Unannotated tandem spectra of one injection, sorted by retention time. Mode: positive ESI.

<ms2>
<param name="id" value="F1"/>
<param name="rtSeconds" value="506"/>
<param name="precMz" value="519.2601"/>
<mz>120.0778 166.0862 186.9483 223.0509 251.1235 284.2567 364.1754 516.3574 517.3597 519.2570</mz>
<intensity>93 166 130 109 109 120 132 95 145 999</intensity>
</ms2>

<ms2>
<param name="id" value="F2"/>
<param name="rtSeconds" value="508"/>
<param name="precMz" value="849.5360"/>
<mz>316.3517 378.3007 465.3571 497.2782 515.1760 519.2631 519.3179 520.2610 551.5015 807.9880</mz>
<intensity>111 88 136 161 83 999 104 490 131 168</intensity>
</ms2>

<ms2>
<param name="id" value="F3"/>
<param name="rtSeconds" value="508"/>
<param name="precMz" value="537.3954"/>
<mz>72.9231 241.2090 251.0460 284.3037 299.1989 441.2105 497.2764 498.2843 535.3689 537.3893</mz>
<intensity>135 122 141 143 196 223 999 316 156 417</intensity>
</ms2>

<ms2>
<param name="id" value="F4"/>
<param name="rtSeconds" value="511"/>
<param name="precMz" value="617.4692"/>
<mz>157.1219 175.1276 199.0850 287.1949 288.2021 328.2135 353.2678 373.2831 397.1981 547.0162</mz>
<intensity>91 91 91 999 101 105 160 98 94 97</intensity>
</ms2>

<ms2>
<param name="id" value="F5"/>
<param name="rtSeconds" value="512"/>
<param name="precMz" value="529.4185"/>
<mz>82.9439 253.7735 258.8849 286.9577 287.1948 288.1989 289.2021 385.2102 411.3025 465.3571</mz>
<intensity>31 33 31 31 999 168 75 35 31 104</intensity>
</ms2>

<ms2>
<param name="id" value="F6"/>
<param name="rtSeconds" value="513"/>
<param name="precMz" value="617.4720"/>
<mz>85.0794 175.0356 287.0555 287.1962 288.2009 353.2274 353.2632 361.0828 369.3646 420.1792</mz>
<intensity>151 163 156 999 415 160 296 213 160 156</intensity>
</ms2>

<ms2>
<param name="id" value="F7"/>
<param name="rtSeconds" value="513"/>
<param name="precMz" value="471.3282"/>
<mz>100.8933 102.0889 140.0717 198.9225 307.0793 311.2896 363.1743 369.3615 469.3925 471.3294</mz>
<intensity>188 269 191 185 197 237 359 188 188 999</intensity>
</ms2>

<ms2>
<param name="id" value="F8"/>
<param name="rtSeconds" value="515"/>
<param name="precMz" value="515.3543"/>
<mz>92.0926 202.0778 251.0525 256.2688 283.2609 284.1495 302.8510 368.3452 513.4976 515.3550</mz>
<intensity>141 172 159 149 146 149 144 170 159 999</intensity>
</ms2>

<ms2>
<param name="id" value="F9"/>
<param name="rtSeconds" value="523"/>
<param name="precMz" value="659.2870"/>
<mz>146.0152 243.2790 342.7223 393.0927 495.2668 505.3242 551.3332 563.5001 639.3118 659.2876</mz>
<intensity>125 125 148 125 165 127 265 127 131 999</intensity>
</ms2>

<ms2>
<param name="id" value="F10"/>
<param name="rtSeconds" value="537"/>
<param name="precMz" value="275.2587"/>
<mz>91.0526 104.0526 146.0637 147.0675 175.0620 175.1145 188.0701 188.0972 194.1957 204.0949</mz>
<intensity>209 246 269 518 999 190 793 246 209 262</intensity>
</ms2>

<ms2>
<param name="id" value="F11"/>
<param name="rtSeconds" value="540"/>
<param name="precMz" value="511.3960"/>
<mz>89.0599 224.8580 236.1632 256.2656 257.2467 283.2608 284.8203 379.1829 401.1462 511.3930</mz>
<intensity>135 149 147 204 282 168 142 140 131 999</intensity>
</ms2>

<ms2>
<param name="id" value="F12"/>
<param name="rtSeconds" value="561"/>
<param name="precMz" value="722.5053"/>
<mz>100.1141 138.1444 338.0825 366.2386 415.3362 536.7576 551.3250 577.5093 607.3877 685.4332</mz>
<intensity>102 102 110 121 102 110 121 153 140 999</intensity>
</ms2>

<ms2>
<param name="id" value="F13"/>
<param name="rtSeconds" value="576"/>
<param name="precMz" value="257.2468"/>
<mz>93.0355 116.0606 118.0651 128.0663 146.0604 147.0672 175.0624 188.0686 189.0782 210.9648</mz>
<intensity>115 115 122 115 321 692 999 639 144 173</intensity>
</ms2>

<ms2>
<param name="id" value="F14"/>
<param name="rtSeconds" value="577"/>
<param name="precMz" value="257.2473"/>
<mz>122.1587 146.0587 147.0677 159.0641 174.0571 175.0630 186.0584 187.0554 188.0689 189.0910</mz>
<intensity>83 363 389 116 221 999 162 95 258 121</intensity>
</ms2>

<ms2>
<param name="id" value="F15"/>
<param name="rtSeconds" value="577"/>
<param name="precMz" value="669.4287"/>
<mz>87.0546 117.0907 145.1110 185.1121 200.1222 215.1461 233.1753 601.4740 610.3995 669.4243</mz>
<intensity>168 220 139 168 364 129 139 148 146 999</intensity>
</ms2>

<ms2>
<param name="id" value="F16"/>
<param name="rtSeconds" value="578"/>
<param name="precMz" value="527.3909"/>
<mz>95.0850 138.0300 237.2214 264.0797 329.1653 507.3328 520.1242 525.4147 525.7110 527.3870</mz>
<intensity>87 84 79 82 93 73 73 88 97 999</intensity>
</ms2>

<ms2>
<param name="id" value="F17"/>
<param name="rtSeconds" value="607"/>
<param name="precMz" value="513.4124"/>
<mz>133.0886 256.2612 256.2880 257.2664 283.2626 321.1715 363.8002 471.3500 479.3681 513.4100</mz>
<intensity>101 216 105 126 246 107 97 95 107 999</intensity>
</ms2>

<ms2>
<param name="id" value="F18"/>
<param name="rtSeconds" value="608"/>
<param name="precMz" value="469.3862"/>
<mz>96.0878 139.9729 175.0488 281.8322 293.9914 340.1694 466.3484 466.5373 467.3663 469.3857</mz>
<intensity>61 61 75 55 60 58 70 63 62 999</intensity>
</ms2>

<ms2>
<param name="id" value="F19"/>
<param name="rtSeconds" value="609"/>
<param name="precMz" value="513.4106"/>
<mz>133.0840 165.1229 228.2451 256.2593 283.2634 336.8046 343.8346 469.3146 470.3148 513.4168</mz>
<intensity>123 128 159 390 148 132 128 132 128 999</intensity>
</ms2>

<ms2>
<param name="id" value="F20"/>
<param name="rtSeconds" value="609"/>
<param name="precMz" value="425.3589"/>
<mz>97.0626 130.0832 145.9000 158.1179 188.0809 199.1272 201.1070 218.9357 382.2277 425.3571</mz>
<intensity>139 151 144 189 146 194 127 158 127 999</intensity>
</ms2>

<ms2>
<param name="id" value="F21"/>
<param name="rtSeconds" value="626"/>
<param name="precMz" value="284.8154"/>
<mz>117.0543 146.0611 157.9454 175.0635 175.0903 176.0655 186.0563 188.0721 189.0839 194.0849</mz>
<intensity>129 283 163 513 149 147 999 446 153 177</intensity>
</ms2>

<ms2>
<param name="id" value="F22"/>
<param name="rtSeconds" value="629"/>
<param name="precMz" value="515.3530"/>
<mz>111.1201 256.2553 283.2613 307.1132 312.2217 326.8073 389.2124 470.3798 512.3692 515.3536</mz>
<intensity>192 233 337 209 172 150 150 145 148 999</intensity>
</ms2>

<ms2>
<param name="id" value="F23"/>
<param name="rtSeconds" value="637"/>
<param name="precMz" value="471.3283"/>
<mz>80.9447 115.9663 123.1185 125.1495 197.0763 251.0448 273.0905 330.1830 429.2781 471.3307</mz>
<intensity>128 133 150 131 137 128 146 139 152 999</intensity>
</ms2>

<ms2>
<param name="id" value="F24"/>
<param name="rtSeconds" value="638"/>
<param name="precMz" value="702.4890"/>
<mz>123.0943 186.1207 247.1607 371.2351 563.4990 564.5096 681.5410 698.9727 699.4486 699.4864</mz>
<intensity>140 131 129 196 999 329 133 139 131 135</intensity>
</ms2>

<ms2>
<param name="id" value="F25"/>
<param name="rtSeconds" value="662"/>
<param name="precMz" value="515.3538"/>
<mz>158.9664 175.0359 257.2640 283.2626 283.2894 284.2673 327.2892 513.4236 513.5082 515.3553</mz>
<intensity>126 112 185 196 130 186 122 133 153 999</intensity>
</ms2>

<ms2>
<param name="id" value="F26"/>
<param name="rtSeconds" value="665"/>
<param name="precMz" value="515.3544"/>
<mz>80.9501 96.9217 176.0719 256.2675 283.2626 338.3424 413.3091 469.3135 513.4155 515.3573</mz>
<intensity>161 145 147 241 351 165 149 213 262 999</intensity>
</ms2>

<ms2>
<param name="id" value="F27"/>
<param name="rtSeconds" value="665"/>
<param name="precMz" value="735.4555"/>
<mz>109.0967 157.1196 294.9672 378.3048 441.2099 616.4933 692.2795 733.4586 733.5059 735.4473</mz>
<intensity>149 292 133 147 138 177 133 142 203 999</intensity>
</ms2>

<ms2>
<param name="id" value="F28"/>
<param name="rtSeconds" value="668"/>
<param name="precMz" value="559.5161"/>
<mz>80.9465 133.0978 218.9239 237.9887 254.1444 352.9585 457.2768 496.6921 515.3120 559.5173</mz>
<intensity>100 84 75 76 84 72 86 75 91 999</intensity>
</ms2>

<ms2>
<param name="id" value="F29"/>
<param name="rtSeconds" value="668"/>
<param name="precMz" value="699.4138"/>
<mz>90.9781 200.1299 269.9951 313.2023 539.3474 586.9948 589.3090 599.4963 645.3651 699.4158</mz>
<intensity>89 95 84 85 85 80 100 89 88 999</intensity>
</ms2>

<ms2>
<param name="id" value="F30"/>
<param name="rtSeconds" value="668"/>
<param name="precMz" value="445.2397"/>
<mz>107.9845 112.9591 142.0241 176.0708 184.8939 399.2382 400.2371 402.2458 443.3220 445.2376</mz>
<intensity>149 184 142 179 135 386 202 165 216 999</intensity>
</ms2>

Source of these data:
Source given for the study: Homo sapiens
Acquired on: maXis
Study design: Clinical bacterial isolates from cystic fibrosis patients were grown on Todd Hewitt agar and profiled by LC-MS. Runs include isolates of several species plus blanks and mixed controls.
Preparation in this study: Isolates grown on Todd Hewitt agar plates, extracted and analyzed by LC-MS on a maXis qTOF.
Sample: medium: Todd Hewitt agar; material: clinical isolate from cystic fibrosis patient
Study: CF Strains Todd Hewitt Agar
